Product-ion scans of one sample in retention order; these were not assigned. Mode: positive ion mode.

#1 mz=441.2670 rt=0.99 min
m/z 102.0343 (655);
m/z 247.9755 (711);
m/z 310.1525 (1000);
m/z 324.9807 (838);
m/z 358.9585 (802);
m/z 372.3908 (853);
m/z 377.9627 (665);
m/z 400.2140 (654);
m/z 402.2162 (929);
m/z 425.3174 (995)

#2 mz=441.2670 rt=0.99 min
m/z 311.2746 (562);
m/z 312.1671 (861);
m/z 341.0028 (554);
m/z 341.0244 (569);
m/z 359.9644 (625);
m/z 399.9880 (891);
m/z 401.3329 (1000);
m/z 402.2092 (574);
m/z 420.2044 (608);
m/z 425.3135 (531)

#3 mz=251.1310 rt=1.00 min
m/z 109.0657 (372);
m/z 130.9691 (619);
m/z 137.9598 (400);
m/z 149.9104 (446);
m/z 192.9774 (406);
m/z 205.0071 (566);
m/z 209.0197 (342);
m/z 214.0215 (356);
m/z 225.8692 (1000);
m/z 231.0299 (569)

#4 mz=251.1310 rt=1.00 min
m/z 116.9662 (694);
m/z 143.0870 (694);
m/z 165.0881 (655);
m/z 169.9034 (766);
m/z 192.9742 (1000);
m/z 194.9082 (797);
m/z 195.1199 (636);
m/z 198.1289 (779);
m/z 209.9640 (863);
m/z 210.9917 (644)

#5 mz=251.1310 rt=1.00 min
m/z 98.9859 (490);
m/z 137.9586 (477);
m/z 167.0197 (788);
m/z 169.9116 (1000);
m/z 190.9340 (583);
m/z 192.9902 (776);
m/z 194.9065 (498);
m/z 194.9613 (876);
m/z 210.9957 (822);
m/z 213.0228 (597)

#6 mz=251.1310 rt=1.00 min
m/z 166.0440 (571);
m/z 167.9159 (728);
m/z 183.9286 (883);
m/z 192.9763 (1000);
m/z 193.9713 (794);
m/z 195.0193 (853);
m/z 210.9907 (940);
m/z 211.0251 (605);
m/z 213.0872 (610);
m/z 235.0424 (531)

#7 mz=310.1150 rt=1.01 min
m/z 100.9687 (626);
m/z 145.0682 (604);
m/z 150.9504 (680);
m/z 169.9564 (688);
m/z 217.1790 (879);
m/z 226.9914 (896);
m/z 254.8647 (662);
m/z 254.9259 (1000);
m/z 272.9320 (608);
m/z 280.1739 (719)

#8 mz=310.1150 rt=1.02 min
m/z 155.9889 (712);
m/z 166.9810 (1000);
m/z 223.8546 (695);
m/z 226.9404 (629);
m/z 251.1785 (743);
m/z 254.8737 (772);
m/z 269.0870 (910);
m/z 269.8840 (688);
m/z 270.0871 (970);
m/z 273.0023 (898)

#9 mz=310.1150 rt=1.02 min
m/z 165.0696 (480);
m/z 169.8732 (623);
m/z 210.8720 (436);
m/z 227.0600 (480);
m/z 229.0309 (639);
m/z 230.8645 (490);
m/z 230.8870 (1000);
m/z 269.0866 (489);
m/z 272.0004 (680);
m/z 273.0029 (623)

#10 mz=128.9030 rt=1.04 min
m/z 90.9626 (347);
m/z 112.0292 (1000);
m/z 112.0409 (677)

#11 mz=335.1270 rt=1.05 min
m/z 249.0072 (370);
m/z 251.0181 (1000);
m/z 254.0794 (138);
m/z 255.1047 (155);
m/z 273.0853 (397);
m/z 275.9619 (201);
m/z 276.9683 (243);
m/z 294.9720 (155);
m/z 295.0080 (396);
m/z 295.0229 (138)

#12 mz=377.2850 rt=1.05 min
m/z 153.0744 (70);
m/z 197.1395 (69);
m/z 251.1788 (161);
m/z 295.0096 (121);
m/z 319.1744 (84);
m/z 333.1595 (68);
m/z 335.1685 (1000);
m/z 336.1706 (363);
m/z 337.1837 (336);
m/z 338.1841 (92)

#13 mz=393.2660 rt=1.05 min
m/z 268.1806 (67);
m/z 309.1469 (86);
m/z 310.1661 (140);
m/z 311.1630 (1000);
m/z 312.1730 (89);
m/z 337.1099 (55);
m/z 350.0591 (59);
m/z 353.1728 (124);
m/z 353.2267 (66);
m/z 377.3250 (101)

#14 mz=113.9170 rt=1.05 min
m/z 91.0550 (656);
m/z 96.9509 (1000);
m/z 96.9645 (522)

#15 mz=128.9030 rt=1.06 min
m/z 113.9627 (1000);
m/z 127.0494 (213)

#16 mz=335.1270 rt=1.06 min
m/z 211.0022 (130);
m/z 211.8542 (102);
m/z 249.0062 (215);
m/z 251.0224 (1000);
m/z 252.0155 (143);
m/z 252.0295 (108);
m/z 254.8661 (140);
m/z 275.9550 (123);
m/z 276.9647 (159);
m/z 295.0114 (376)

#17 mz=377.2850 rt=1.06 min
m/z 251.1839 (219);
m/z 252.1851 (130);
m/z 265.1968 (104);
m/z 293.2287 (92);
m/z 333.1563 (262);
m/z 334.1516 (156);
m/z 335.1657 (1000);
m/z 336.1714 (360);
m/z 337.1788 (382);
m/z 338.1857 (74)

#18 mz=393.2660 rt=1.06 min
m/z 156.9982 (62);
m/z 268.1834 (185);
m/z 307.1273 (58);
m/z 309.1520 (185);
m/z 311.1656 (1000);
m/z 312.1691 (220);
m/z 313.1704 (97);
m/z 353.1762 (52);
m/z 377.3237 (155);
m/z 378.3224 (86)

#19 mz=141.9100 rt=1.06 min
m/z 60.9878 (173);
m/z 81.9458 (176);
m/z 82.9421 (101);
m/z 100.9577 (1000);
m/z 102.0120 (540);
m/z 102.9500 (146);
m/z 103.9524 (91);
m/z 120.0199 (137);
m/z 121.0286 (115);
m/z 122.9716 (91)

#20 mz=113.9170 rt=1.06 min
m/z 77.0443 (1000);
m/z 98.9565 (399)

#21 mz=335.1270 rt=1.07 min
m/z 185.0079 (100);
m/z 193.0212 (122);
m/z 225.8721 (122);
m/z 249.0103 (122);
m/z 251.0211 (1000);
m/z 252.0309 (212);
m/z 253.8613 (117);
m/z 276.9697 (97);
m/z 295.0089 (203);
m/z 295.1438 (113)

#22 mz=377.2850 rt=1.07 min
m/z 183.1198 (65);
m/z 250.1753 (69);
m/z 251.1797 (258);
m/z 265.1992 (107);
m/z 333.1536 (237);
m/z 335.1664 (1000);
m/z 336.1673 (381);
m/z 336.1838 (120);
m/z 337.1805 (434);
m/z 338.1805 (137)

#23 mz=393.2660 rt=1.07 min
m/z 247.8329 (68);
m/z 267.0403 (70);
m/z 268.1852 (271);
m/z 309.1452 (151);
m/z 311.1699 (1000);
m/z 312.1737 (73);
m/z 335.1693 (68);
m/z 353.1918 (154);
m/z 377.3118 (69);
m/z 377.3272 (198)

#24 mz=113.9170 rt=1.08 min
m/z 58.0659 (1000)

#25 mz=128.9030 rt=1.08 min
m/z 72.9387 (643);
m/z 127.0584 (1000)

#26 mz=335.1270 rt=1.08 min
m/z 216.8817 (173);
m/z 249.0067 (234);
m/z 250.0139 (219);
m/z 251.0252 (1000);
m/z 252.0288 (217);
m/z 255.1055 (176);
m/z 255.7355 (197);
m/z 275.9649 (198);
m/z 295.0137 (556);
m/z 297.1109 (197)

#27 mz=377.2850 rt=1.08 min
m/z 194.0830 (84);
m/z 251.1800 (128);
m/z 265.1920 (131);
m/z 333.1556 (132);
m/z 334.1528 (90);
m/z 335.1651 (1000);
m/z 336.1691 (443);
m/z 337.1686 (130);
m/z 337.1874 (219);
m/z 338.1822 (189)

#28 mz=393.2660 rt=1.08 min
m/z 153.0717 (75);
m/z 211.1498 (82);
m/z 268.1826 (235);
m/z 269.1900 (128);
m/z 309.1511 (234);
m/z 311.1692 (1000);
m/z 312.1695 (129);
m/z 337.2989 (76);
m/z 353.1790 (90);
m/z 377.3215 (97)

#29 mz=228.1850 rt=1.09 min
m/z 56.0246 (323);
m/z 97.9707 (436);
m/z 102.0600 (384);
m/z 145.9285 (1000);
m/z 146.9358 (325);
m/z 174.0182 (243);
m/z 188.0241 (412);
m/z 190.9998 (673);
m/z 192.9866 (254);
m/z 196.2350 (610)

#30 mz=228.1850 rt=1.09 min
m/z 96.9589 (713);
m/z 141.9584 (412);
m/z 161.0971 (472);
m/z 162.9181 (519);
m/z 171.0251 (412);
m/z 171.9912 (433);
m/z 189.9653 (556);
m/z 191.0812 (500);
m/z 197.0297 (421);
m/z 201.0475 (1000)

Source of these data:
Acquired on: Xevo TQ MS
Study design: Pure cultures of the hyperparasitic fungus Lecanicillium psalliotae were grown on different solid substrates (oats, brown rice, white rice, coffee) to compare their metabolite profiles. Runs include blanks and a pooled QC.
Run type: blank
Dataset: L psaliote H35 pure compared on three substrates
